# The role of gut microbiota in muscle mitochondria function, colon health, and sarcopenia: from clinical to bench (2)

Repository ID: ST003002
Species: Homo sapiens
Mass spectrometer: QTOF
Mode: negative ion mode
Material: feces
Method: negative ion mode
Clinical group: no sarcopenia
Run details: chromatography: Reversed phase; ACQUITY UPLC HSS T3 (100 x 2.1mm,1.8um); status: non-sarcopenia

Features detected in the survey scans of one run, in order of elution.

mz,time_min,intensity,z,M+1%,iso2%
227.165,6.98,4.3e2,-,-,-
239.083,6.98,3.9e2,-,-,-
171.139,6.98,3.8e2,-,-,-
514.293,6.98,3.0e2,-,-,-
224.062,6.98,2.3e2,-,-,-
213.149,6.99,9.7e2,-,-,-
685.270,6.99,3.9e2,-,-,-
158.939,6.99,3.5e2,-,-,-
157.123,6.99,1.3e3,-,-,-
143.108,6.99,8.8e2,-,-,-
201.025,6.99,5.8e2,-,-,-
618.223,6.99,4.8e2,-,-,-
393.276,6.99,4.6e2,-,-,-
511.362,6.99,4.0e2,-,-,-
194.928,6.99,3.7e2,-,-,-
380.146,6.99,3.4e2,-,-,-
317.150,7.00,7.8e2,-,-,-
155.144,7.00,6.7e2,-,-,-
553.318,7.00,4.7e2,-,-,-
229.181,7.00,3.8e2,-,-,-
285.206,7.00,3.8e2,-,-,-
514.338,7.00,3.5e2,-,-,-
161.914,7.00,3.3e2,-,-,-
138.056,7.00,3.2e2,-,-,-
399.219,7.01,1.0e3,-,-,-
428.218,7.01,3.7e2,-,-,-
653.290,7.02,1.3e3,-,-,-
676.292,7.02,1.0e3,1,38,-
687.276,7.02,8.6e2,-,-,-
625.277,7.02,7.5e2,1,40,-
1063.562,7.02,7.2e2,-,-,-
545.314,7.02,7.0e2,-,-,-
405.263,7.02,6.2e2,-,-,-
621.290,7.02,5.3e2,-,-,-
216.168,7.02,4.7e2,-,-,-
1061.547,7.02,4.7e2,-,-,-
135.895,7.02,4.4e2,-,-,-
110.984,7.02,4.1e2,-,-,-
614.301,7.02,3.8e2,-,-,-
287.139,7.02,3.8e2,-,-,-
671.291,7.03,1.2e3,1,47,-
257.174,7.03,1.0e3,-,-,-
689.283,7.03,9.4e2,-,-,-
691.242,7.03,9.1e2,-,-,-
692.253,7.03,6.7e2,-,-,-
669.275,7.03,4.6e2,-,-,-
639.301,7.03,3.3e2,-,-,-
906.466,7.05,1.3e3,1,59,-
499.220,7.05,7.9e2,-,-,-
925.362,7.05,5.3e2,1,60,55
360.192,7.05,2.9e2,-,-,-
406.212,7.06,1.3e3,1,35,-
156.139,7.06,1.1e3,-,-,-
294.149,7.06,9.5e2,-,-,-
458.206,7.06,6.8e2,-,-,-
278.155,7.06,3.9e2,-,-,-
864.454,7.06,3.1e2,-,-,-
518.180,7.06,2.9e2,-,-,-
362.223,7.07,9.3e2,-,-,-
913.406,7.07,7.2e2,1,53,-
334.217,7.07,6.0e2,-,-,-
248.144,7.07,5.6e2,-,-,-
200.129,7.07,4.3e2,-,-,-
416.207,7.07,4.1e2,-,-,-
192.082,7.08,1.4e3,-,-,-
207.092,7.08,8.2e2,-,-,-
116.072,7.08,7.8e2,-,-,-
141.128,7.08,6.9e2,-,-,-
276.149,7.08,6.7e2,-,-,-
307.145,7.08,3.6e2,-,-,-
517.140,7.09,4.2e2,-,-,-
472.174,7.10,1.4e3,1,30,-
554.166,7.10,4.5e2,-,-,-
519.183,7.10,4.5e2,-,-,-
529.867,7.10,2.7e2,-,-,-
553.124,7.11,6.2e2,-,-,-
454.279,7.11,5.6e2,-,-,-
556.125,7.11,4.9e2,-,-,-
554.125,7.11,4.5e2,-,-,-
561.079,7.11,3.3e2,-,-,-
559.083,7.12,6.5e2,-,-,-
599.055,7.12,5.9e2,-,-,-
487.272,7.12,4.6e2,-,-,-
594.332,7.13,8.4e2,-,-,-
491.299,7.13,4.1e2,-,-,-
371.188,7.13,8.7e2,-,-,-
327.217,7.13,7.0e2,-,-,-
511.362,7.13,5.7e2,-,-,-
155.144,7.13,5.4e2,-,-,-
487.319,7.13,4.8e2,-,-,-
514.336,7.13,4.6e2,-,-,-
221.843,7.13,4.5e2,-,-,-
631.298,7.14,4.4e2,-,-,-
227.129,7.14,3.7e2,-,-,-
317.150,7.15,6.2e2,-,-,-
623.305,7.15,5.7e2,-,-,-
531.297,7.16,9.3e2,1,34,-
545.312,7.16,7.7e2,-,-,-
621.290,7.16,7.4e2,-,-,-
687.276,7.16,7.3e2,-,-,-
685.271,7.16,6.0e2,-,-,-
669.275,7.16,6.0e2,-,-,-
689.231,7.16,5.7e2,1,68,-
414.150,7.16,5.4e2,-,-,-
499.916,7.16,3.5e2,-,-,-
393.228,7.16,3.3e2,-,-,-
637.286,7.16,3.0e2,-,-,-
676.293,7.17,1.4e3,1,41,-
625.278,7.17,1.3e3,1,49,-
356.171,7.17,8.5e2,-,-,-
705.308,7.17,7.6e2,-,-,-
382.161,7.17,7.4e2,-,-,-
287.140,7.17,5.1e2,-,-,-
431.180,7.17,3.2e2,-,-,-
752.157,7.17,3.2e2,-,-,-
703.284,7.17,2.9e2,-,-,-
293.175,7.18,1.2e3,-,-,-
639.301,7.18,5.8e2,-,-,-
674.278,7.18,5.5e2,1,52,-
640.301,7.18,4.6e2,-,-,-
380.145,7.18,3.7e2,-,-,-
466.234,7.18,3.4e2,-,-,-
607.309,7.18,2.7e2,-,-,-
100.926,7.18,2.6e2,-,-,-
529.283,7.18,7.6e2,1,40,-
684.322,7.18,6.5e2,-,-,-
621.326,7.18,5.3e2,-,-,-
634.888,7.18,3.9e2,-,-,-
622.293,7.18,3.3e2,-,-,-
688.278,7.18,3.0e2,-,-,-
423.275,7.18,2.8e2,-,-,-
141.868,7.19,5.2e2,-,-,-
257.167,7.19,4.5e2,-,-,-
117.020,7.19,4.2e2,-,-,-
161.914,7.19,4.0e2,-,-,-
754.154,7.19,3.4e2,-,-,-
537.328,7.19,2.9e2,-,-,-
496.290,7.20,5.0e2,-,-,-
614.302,7.21,6.9e2,-,-,-
493.305,7.21,5.9e2,-,-,-
381.262,7.21,2.9e2,-,-,-
153.868,7.22,1.6e3,-,-,-
223.134,7.22,5.1e2,-,-,-
495.330,7.22,4.7e2,-,-,-
529.866,7.22,2.4e2,-,-,-
143.867,7.23,4.9e2,-,-,-
178.834,7.23,4.5e2,-,-,-
157.123,7.23,1.5e3,-,-,-
155.865,7.23,1.1e3,-,-,-
571.223,7.23,4.8e2,-,-,-
257.174,7.23,4.6e2,-,-,-
393.276,7.23,3.7e2,-,-,-
509.309,7.23,2.7e2,-,-,-
550.109,7.24,1.1e3,1,31,86
471.271,7.24,8.3e2,-,-,-
474.245,7.24,7.3e2,-,-,-
422.100,7.24,5.5e2,-,-,-
485.255,7.25,6.6e2,-,-,-
449.289,7.25,5.8e2,-,-,-
447.227,7.25,4.8e2,-,-,-
571.178,7.25,4.2e2,-,-,-
509.256,7.25,3.7e2,-,-,-
513.287,7.26,1.3e3,1,32,-
554.346,7.26,8.0e2,1,46,-
554.105,7.26,3.9e2,-,-,-
392.287,7.26,2.7e2,-,-,-
527.267,7.27,3.4e2,-,-,-
198.907,7.28,4.4e2,-,-,-
467.277,7.28,3.3e2,-,-,-
523.317,7.28,7.5e2,-,-,-
239.085,7.28,4.2e2,-,-,-
193.815,7.28,3.8e2,-,-,-
487.341,7.29,1.3e3,1,35,-
176.837,7.29,4.0e2,-,-,-
381.171,7.29,2.5e2,-,-,-
407.279,7.30,7.5e2,-,-,-
311.223,7.30,6.1e2,-,-,-
305.175,7.30,6.0e2,-,-,-
443.255,7.30,3.7e2,-,-,-
222.830,7.30,3.5e2,-,-,-
499.916,7.30,3.4e2,-,-,-
221.843,7.31,1.3e3,-,-,-
259.816,7.31,8.1e2,-,-,-
515.279,7.31,6.3e2,-,-,-
213.149,7.33,1.5e3,-,-,-
192.958,7.33,6.9e2,-,-,-
194.928,7.33,4.8e2,-,-,-
201.834,7.33,4.0e2,-,-,-
371.189,7.34,4.8e2,-,-,-
119.948,7.34,2.9e2,-,-,-
241.181,7.35,4.5e2,-,-,-
223.839,7.35,2.8e2,-,-,-
313.238,7.36,1.0e3,-,-,-
493.292,7.36,5.4e2,-,-,-
172.883,7.36,3.1e2,-,-,-
768.860,7.37,3.2e2,-,-,-
101.002,7.37,3.0e2,-,-,-
549.196,7.38,6.1e2,-,-,-
417.321,7.38,5.9e2,-,-,-
538.352,7.38,5.2e2,-,-,-
